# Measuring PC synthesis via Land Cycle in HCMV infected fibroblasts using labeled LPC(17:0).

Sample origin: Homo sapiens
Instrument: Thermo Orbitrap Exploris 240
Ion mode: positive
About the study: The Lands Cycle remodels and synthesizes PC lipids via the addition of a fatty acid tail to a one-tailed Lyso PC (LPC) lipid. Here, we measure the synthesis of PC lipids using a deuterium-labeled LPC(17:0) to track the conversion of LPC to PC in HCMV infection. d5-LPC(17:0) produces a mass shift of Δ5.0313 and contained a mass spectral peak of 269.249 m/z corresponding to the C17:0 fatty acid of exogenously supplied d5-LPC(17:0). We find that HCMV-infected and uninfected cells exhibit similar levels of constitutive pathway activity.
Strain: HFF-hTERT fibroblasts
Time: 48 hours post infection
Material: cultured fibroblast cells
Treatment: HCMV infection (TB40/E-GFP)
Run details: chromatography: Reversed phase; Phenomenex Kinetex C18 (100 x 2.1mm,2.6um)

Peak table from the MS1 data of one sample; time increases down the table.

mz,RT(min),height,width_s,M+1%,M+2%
807.5921,5.65,1.5e5,3,-,-
447.3481,5.65,1.2e5,7,-,-
398.3339,5.65,1.2e5,7,-,-
728.6388,5.65,1.1e5,4,-,-
838.5615,5.65,9.9e4,5,-,-
221.1172,5.65,7.0e4,13,-,-
444.3852,5.66,6.8e5,5,29,-
397.2715,5.66,5.9e5,5,22,-
767.6357,5.66,5.2e5,4,-,-
764.6055,5.66,4.8e5,4,-,-
249.2576,5.66,4.6e5,4,-,-
791.5986,5.66,4.3e5,4,26,-
421.3092,5.66,3.8e5,6,25,-
384.3157,5.66,3.1e5,5,-,-
398.3629,5.66,2.9e5,26,-,-
783.6130,5.66,2.8e5,4,58,-
801.5760,5.66,2.7e5,4,-,-
719.5793,5.66,2.5e5,4,-,-
327.3258,5.66,2.4e5,3,-,-
446.4203,5.66,2.3e5,5,-,-
852.7274,5.66,2.3e5,4,-,-
443.3892,5.66,2.1e5,4,-,-
469.3111,5.66,2.1e5,6,-,-
811.7174,5.66,2.1e5,4,-,-
786.6441,5.66,1.7e5,3,-,-
441.3374,5.66,1.7e5,3,-,-
473.2823,5.66,1.7e5,6,-,-
517.2723,5.66,1.6e5,6,-,-
445.3491,5.66,1.6e5,6,-,-
368.4254,5.66,1.6e5,3,-,-
500.4478,5.66,1.6e5,6,-,-
420.3487,5.66,1.4e5,4,-,-
464.2640,5.66,1.3e5,7,-,-
772.5109,5.66,1.1e5,6,-,-
419.2620,5.66,1.1e5,6,-,-
424.2178,5.66,1.0e5,11,-,-
494.3112,5.66,9.5e4,4,-,-
443.2679,5.67,6.7e5,4,29,-
769.5737,5.67,6.3e5,4,46,-
296.2947,5.67,2.8e5,4,-,-
468.3147,5.67,1.8e5,4,-,-
813.5808,5.67,1.7e5,3,-,-
384.3272,5.67,1.5e5,4,-,-
399.3274,5.67,1.5e5,6,-,-
495.3078,5.67,1.4e5,5,-,-
466.2745,5.67,1.4e5,4,-,-
485.2728,5.67,1.3e5,9,-,-
345.3365,5.67,1.3e5,3,-,-
439.2563,5.67,1.2e5,6,-,-
517.2890,5.67,8.2e4,7,-,-
688.2004,5.67,8.1e4,8,-,-
427.2904,5.67,8.1e4,4,-,-
466.4253,5.67,7.8e4,5,-,-
750.5281,5.68,5.6e5,6,40,-
428.2793,5.68,3.3e5,4,-,-
415.3577,5.68,2.1e5,6,-,-
511.2549,5.68,2.0e5,6,-,-
690.4704,5.68,2.0e5,5,-,-
768.5769,5.68,1.6e5,4,-,-
465.4413,5.68,1.6e5,5,-,-
471.2140,5.68,1.3e5,9,-,-
479.3194,5.68,1.2e5,6,-,-
732.5537,5.68,1.2e5,14,-,-
366.3061,5.68,1.1e5,6,-,-
449.2732,5.68,7.4e4,5,-,-
719.5052,5.69,3.8e5,6,-,-
449.3406,5.69,2.9e5,7,36,-
485.4361,5.69,2.6e5,6,-,-
446.3454,5.69,2.4e5,6,-,-
423.2138,5.69,2.1e5,25,-,-
465.2498,5.69,2.1e5,6,-,-
533.2371,5.69,1.5e5,4,-,-
528.4792,5.69,1.5e5,6,-,-
472.4166,5.69,9.6e4,6,-,-
472.2856,5.69,8.3e4,6,-,-
310.3105,5.70,6.0e5,6,28,-
702.2134,5.70,2.1e5,9,68,56
761.2204,5.70,2.0e5,79,-,-
441.3728,5.70,1.8e5,4,-,-
732.5171,5.70,1.1e5,4,-,-
419.3521,5.70,1.0e5,6,-,-
483.3469,5.71,1.1e5,5,-,-
363.2529,5.71,6.7e4,6,-,-
298.3104,5.72,4.6e5,7,19,-
453.3359,5.72,1.1e5,5,-,-
825.6778,5.73,5.6e5,6,51,18
495.3831,5.73,2.3e5,6,-,-
321.2102,5.73,1.3e5,4,-,-
342.3367,5.73,8.5e4,4,-,-
1125.6886,5.74,1.5e5,4,55,-
327.2271,5.74,1.4e5,5,20,-
389.1977,5.74,1.2e5,5,-,-
457.1848,5.74,9.6e4,4,-,-
1147.6703,5.74,9.5e4,3,69,-
402.3217,5.75,3.2e5,4,29,-
437.4103,5.75,7.3e4,3,-,-
486.4156,5.75,7.0e4,4,-,-
479.4572,5.75,5.3e4,4,-,-
719.6297,5.76,6.7e4,8,63,-
385.2951,5.76,6.5e4,4,-,-
407.2769,5.76,6.1e4,3,-,-
883.7195,5.77,5.6e5,5,45,13
441.3547,5.77,2.0e5,4,21,-
439.3570,5.77,5.5e4,4,-,-
622.4444,5.78,1.5e5,6,36,-
394.3466,5.78,1.3e5,8,33,-
419.3732,5.78,6.0e4,5,-,-
423.3233,5.79,3.2e5,4,39,-
596.5253,5.79,1.2e5,8,-,-
616.4629,5.79,1.2e5,8,40,-
494.3604,5.79,9.1e4,4,39,-
502.4619,5.80,8.4e4,5,-,-
599.5720,5.80,6.5e4,10,-,-
336.3262,5.81,1.8e5,6,29,-
1151.7046,5.81,1.0e5,5,71,-
278.2454,5.81,7.4e4,38,-,-
706.5020,5.81,7.2e4,8,-,-
480.4411,5.82,1.9e5,12,34,-
749.5520,5.82,1.7e5,25,-,-
240.2686,5.82,1.5e5,11,19,-
674.5050,5.82,1.3e5,6,40,-
618.5072,5.82,8.8e4,8,-,-
1173.6863,5.82,6.0e4,5,79,-
325.3102,5.83,1.8e5,4,22,-
342.3367,5.83,8.1e4,5,-,-
471.3843,5.83,6.8e4,6,78,-
941.7612,5.85,2.2e5,5,52,18
578.5144,5.85,1.2e5,5,27,-
493.4727,5.85,9.1e4,4,-,-
697.6457,5.85,5.9e4,8,-,-
383.3156,5.86,1.1e5,4,-,-
395.3133,5.86,7.8e4,4,-,-
524.4673,5.86,7.2e4,14,-,-
307.2996,5.86,6.3e4,4,-,-
417.2744,5.86,5.9e4,6,-,-
597.5285,5.86,5.3e4,9,-,-
648.4600,5.87,1.2e5,6,45,-
1139.7042,5.87,8.2e4,4,72,-
495.3832,5.88,6.5e5,5,39,-
453.3362,5.88,3.0e5,4,39,-
999.8026,5.88,9.4e4,5,68,-
1394.7755,5.88,6.3e4,5,57,-
467.3518,5.89,3.0e5,4,40,-
1372.7943,5.89,1.2e5,5,91,-
288.9220,5.89,9.2e4,16,-,-
676.4914,5.89,5.6e4,4,-,-
500.4055,5.90,1.1e5,6,58,-
464.3733,5.91,6.3e5,5,29,5
435.3218,5.91,4.4e5,5,24,-
746.5333,5.91,2.5e5,11,42,-
490.3890,5.91,1.6e5,9,39,-
778.5587,5.91,7.9e4,8,-,-
422.3266,5.91,7.7e4,8,-,-
297.2788,5.91,5.5e4,3,-,-
798.5885,5.92,4.8e5,3,45,-
1191.6971,5.92,3.8e5,4,54,27
429.2403,5.92,3.0e5,5,23,-
261.1485,5.92,2.5e5,6,21,-
723.5365,5.92,1.2e5,9,-,-
750.6012,5.92,9.6e4,4,-,-
737.6250,5.92,8.3e4,4,-,-
436.3424,5.92,7.6e4,13,-,-
752.5437,5.92,7.4e4,8,55,-
296.2947,5.92,6.9e4,3,-,-
531.4618,5.92,6.4e4,39,-,-
537.9393,5.92,5.7e4,4,-,-
326.3417,5.92,5.5e4,4,-,-
1213.6783,5.93,1.2e5,4,53,-
537.1660,5.93,8.5e4,14,-,-
266.2842,5.94,7.6e4,11,-,-
1378.7815,5.95,6.8e5,4,82,35
393.2980,5.95,4.9e5,3,33,-
1373.8272,5.95,4.1e5,4,93,40
720.5175,5.95,2.6e5,7,47,-
711.8767,5.95,2.2e5,4,70,-
783.5740,5.95,1.7e5,4,59,-
388.3421,5.95,1.4e5,4,-,-
757.5952,5.95,1.2e5,3,-,-
241.1799,5.95,9.0e4,4,-,-
697.8773,5.95,6.4e4,6,110,-
708.8685,5.95,6.3e4,3,-,-
758.5694,5.95,6.0e4,22,-,-
467.3726,5.95,6.0e4,3,-,-
502.4617,5.95,5.8e4,3,-,-
259.1904,5.96,4.4e5,4,16,-
700.8857,5.96,3.8e5,4,72,-
458.4204,5.96,2.5e5,4,28,-
401.3415,5.96,2.1e5,6,33,-
430.3892,5.96,1.8e5,5,28,-
462.2008,5.96,1.5e5,5,33,-
237.0793,5.96,1.1e5,4,-,-
814.6036,5.96,1.1e5,6,54,-
383.3309,5.96,1.0e5,4,-,-
818.5899,5.96,8.4e4,21,-,-
444.4047,5.96,8.0e4,4,-,-
1422.7887,5.96,7.6e4,4,-,-
819.5594,5.96,6.3e4,4,-,-
423.3237,5.96,5.9e4,4,-,-
367.3183,5.97,5.1e5,4,22,-
508.1884,5.97,3.0e5,4,47,23
345.3364,5.97,2.5e5,4,32,-
566.4415,5.97,2.0e5,4,-,-
815.4832,5.97,7.7e4,6,-,-
678.5070,5.97,6.7e4,21,-,-
414.4306,5.97,6.2e4,6,-,-
680.5223,5.97,5.4e4,5,-,-
571.3969,5.98,4.9e5,4,49,9
369.3516,5.98,2.3e5,4,26,-
360.2897,5.98,1.1e5,5,-,-
810.5282,5.98,9.4e4,4,65,-
564.4026,5.98,8.9e4,5,46,-
1191.6660,5.99,3.2e5,4,58,18
599.3458,5.99,3.2e5,4,53,-
762.5640,5.99,2.4e5,7,46,-
776.2322,5.99,2.3e5,5,72,52
350.3417,5.99,1.6e5,4,-,-
607.3284,5.99,1.4e5,5,100,-
1219.7103,5.99,1.3e5,4,61,-
343.2633,5.99,1.1e5,4,-,-
751.5676,5.99,9.6e4,13,-,-
650.5350,5.99,7.3e4,4,-,-
1183.6866,5.99,6.5e4,3,93,-
732.5175,5.99,6.2e4,17,-,-
682.5617,5.99,5.6e4,4,-,-
1197.6834,6.00,7.1e5,4,79,30
795.6668,6.00,3.2e5,4,48,-
722.5333,6.00,2.8e5,11,-,-
1201.6982,6.00,2.6e5,4,66,30
1176.2028,6.00,2.0e5,3,50,-
610.3369,6.00,1.6e5,4,56,-
772.5487,6.00,1.4e5,38,62,-
596.3370,6.00,1.3e5,3,50,-
647.5121,6.00,1.2e5,5,-,-
1223.6819,6.00,1.1e5,4,71,-
1259.6543,6.00,9.8e4,4,-,-
700.5723,6.00,9.8e4,5,-,-
1186.6921,6.00,9.7e4,3,155,-
494.4565,6.00,9.4e4,5,-,-
1164.7091,6.00,8.9e4,4,102,-
1194.6732,6.00,8.8e4,3,-,-
590.4330,6.00,8.4e4,13,-,-
567.4448,6.00,8.3e4,4,-,-
760.6096,6.00,7.5e4,6,-,-
1188.7024,6.00,7.3e4,3,-,-
542.4264,6.00,7.1e4,35,-,-
1172.7373,6.00,6.5e4,5,-,-
862.6243,6.00,6.4e4,4,-,-
520.5085,6.00,5.7e4,3,-,-
642.2106,6.00,5.6e4,5,-,-
467.2622,6.00,5.3e4,10,-,-
1265.6709,6.00,5.2e4,4,-,-
1135.7095,6.01,1.1e5,3,-,-
579.3495,6.01,7.2e4,3,-,-
510.3895,6.01,6.2e4,3,-,-
758.5329,6.02,7.2e4,20,-,-
474.3789,6.02,6.4e4,20,-,-
334.3082,6.02,5.9e4,3,-,-
540.4258,6.03,4.9e5,5,38,-
760.5496,6.03,1.2e5,12,-,-
580.4335,6.03,6.1e4,7,-,-
853.7088,6.04,4.2e5,4,51,18
606.4494,6.04,3.2e5,8,36,-
884.5431,6.04,2.6e5,6,57,-
996.6465,6.04,1.8e5,4,68,-
319.2631,6.04,1.7e5,4,-,-
404.3735,6.04,1.1e5,4,-,-
1018.6283,6.04,1.0e5,4,50,-
336.2898,6.04,5.7e4,4,-,-
495.3832,6.04,5.3e4,4,-,-
409.3288,6.06,7.1e5,4,26,-
387.3471,6.06,3.8e5,4,26,-
369.3362,6.06,3.2e5,4,34,-
967.6326,6.06,1.6e5,5,71,34
889.4988,6.06,1.5e5,6,68,-
962.6772,6.06,1.4e5,5,76,-
911.4816,6.06,6.1e4,6,-,-
458.3056,6.06,5.9e4,5,-,-
488.4673,6.06,5.5e4,3,-,-
842.5898,6.06,5.4e4,21,-,-
282.2791,6.07,8.3e4,8,-,-
488.3764,6.07,6.9e4,4,-,-
465.3551,6.07,6.4e4,17,-,-
708.4897,6.07,6.2e4,4,-,-
385.3469,6.07,5.6e4,8,-,-
675.6762,6.08,5.5e5,3,48,15
321.3152,6.08,5.4e5,5,32,-
743.4835,6.08,1.8e5,5,27,-
425.4464,6.08,1.7e5,5,30,-
397.4153,6.08,1.6e5,4,-,-
383.2834,6.08,1.6e5,4,-,-
792.5730,6.08,1.1e5,10,36,-
429.3728,6.08,1.1e5,5,-,-
323.2257,6.08,1.1e5,5,-,-
767.4833,6.08,8.6e4,3,-,-
975.7452,6.08,8.4e4,4,57,-
738.5287,6.08,7.5e4,4,-,-
341.2362,6.08,7.5e4,4,-,-
697.4665,6.08,6.1e4,3,-,-
212.2009,6.08,6.1e4,16,-,-
607.4969,6.08,6.0e4,3,-,-
376.2975,6.08,5.7e4,4,-,-
784.5491,6.08,5.7e4,21,-,-
254.2479,6.08,5.6e4,4,-,-
911.7502,6.09,3.1e5,6,59,18
303.3046,6.09,2.5e5,4,24,-
1157.7416,6.09,1.5e5,4,-,-
523.2994,6.09,1.5e5,5,42,-
459.2007,6.09,1.5e5,6,-,-
391.2134,6.09,1.4e5,5,-,-
527.1877,6.09,9.9e4,5,-,-
841.4990,6.09,7.5e4,6,66,-
878.7808,6.09,7.3e4,4,-,-
674.4762,6.09,5.1e4,8,-,-
268.2635,6.09,5.1e4,6,-,-
650.4755,6.10,4.5e5,7,37,-
734.5330,6.10,1.8e5,6,53,-
329.2428,6.10,1.3e5,5,-,-
496.4358,6.10,9.6e4,4,-,-
296.2948,6.10,7.8e4,6,-,-
425.3391,6.10,6.9e4,3,-,-
662.4753,6.10,6.0e4,8,-,-
673.5278,6.11,2.2e5,6,41,-
836.5434,6.11,1.2e5,8,40,-
723.5367,6.11,1.2e5,6,-,-
552.4985,6.11,1.0e5,18,54,-
405.2999,6.11,9.5e4,18,-,-
756.5158,6.11,9.2e4,6,-,-
718.5376,6.11,9.1e4,4,47,-
526.4828,6.11,7.3e4,7,-,-
624.4197,6.11,6.9e4,4,-,-
770.5320,6.11,6.7e4,24,-,-
824.5447,6.11,6.1e4,4,-,-
834.5229,6.11,6.0e4,13,-,-
891.5108,6.11,5.3e4,11,-,-
600.5198,6.12,6.1e5,7,38,10
798.5631,6.12,1.8e5,9,52,-
585.4838,6.12,1.2e5,6,40,-
817.5476,6.12,1.1e5,4,62,-
426.3660,6.12,1.0e5,6,-,-
886.5571,6.12,9.6e4,13,-,-
640.5512,6.12,8.4e4,6,43,-
485.3996,6.12,7.3e4,5,-,-
761.5525,6.12,6.2e4,14,-,-
931.7192,6.13,1.5e5,4,62,-
674.5050,6.13,1.1e5,6,42,-
1022.6628,6.13,9.3e4,5,87,-
631.4158,6.13,8.1e4,8,-,-
632.4654,6.13,7.4e4,8,-,-
541.4461,6.14,1.7e5,6,30,-
1265.7350,6.14,1.1e5,4,57,-
1189.7174,6.14,1.0e5,4,68,-
953.7056,6.14,6.5e4,8,73,-
425.3626,6.15,3.0e5,6,-,-
489.3130,6.15,2.5e5,16,39,-
579.4020,6.15,2.0e5,6,35,-
969.7921,6.15,1.5e5,5,56,19
1167.7356,6.15,1.5e5,4,92,-
1243.7536,6.15,1.1e5,4,66,-
887.5627,6.15,6.3e4,9,-,-
901.6411,6.15,6.2e4,3,-,-
549.4685,6.15,6.0e4,11,-,-
790.5936,6.15,5.9e4,20,57,-
485.9017,6.15,5.4e4,5,-,-
812.5426,6.16,3.4e5,6,48,-
719.5699,6.16,2.4e5,6,53,-
764.5444,6.16,2.3e5,6,50,-
775.5680,6.16,1.9e5,21,-,-
791.4810,6.16,1.7e5,6,42,-
350.3419,6.16,1.5e5,4,-,-
627.6035,6.16,1.2e5,13,49,-
839.4811,6.16,7.8e4,6,63,-
362.3056,6.16,7.1e4,4,-,-
311.2582,6.16,6.6e4,8,-,-
1044.6444,6.16,6.5e4,5,-,-
729.5064,6.16,6.5e4,9,-,-
796.5475,6.16,6.3e4,34,47,-
508.4724,6.17,2.8e5,7,36,-
817.4989,6.17,2.1e5,9,51,-
497.3816,6.17,7.1e4,29,-,-
371.1013,6.18,3.9e5,6,23,17
769.4991,6.18,3.0e5,7,52,16
548.4647,6.18,1.5e5,8,-,-
747.5151,6.18,1.3e5,8,49,-
803.5991,6.18,1.2e5,16,-,-
288.9220,6.18,9.7e4,20,-,-
874.5443,6.18,7.1e4,6,50,-
879.4993,6.18,7.0e4,4,40,-
285.0097,6.18,6.7e4,6,-,-
268.9784,6.18,5.9e4,6,-,-
691.5384,6.18,5.9e4,6,-,-
306.2768,6.18,5.6e4,16,-,-
514.4208,6.18,5.5e4,6,101,-
834.5936,6.18,5.2e4,3,71,-
355.0700,6.19,2.5e5,7,23,21
676.4914,6.20,7.1e5,10,41,-
887.6933,6.20,1.7e5,4,64,-
661.5280,6.20,1.1e5,7,57,-
1010.6623,6.20,7.7e4,4,63,-
1027.8350,6.20,6.4e4,4,-,-
1032.6448,6.20,5.8e4,4,49,-
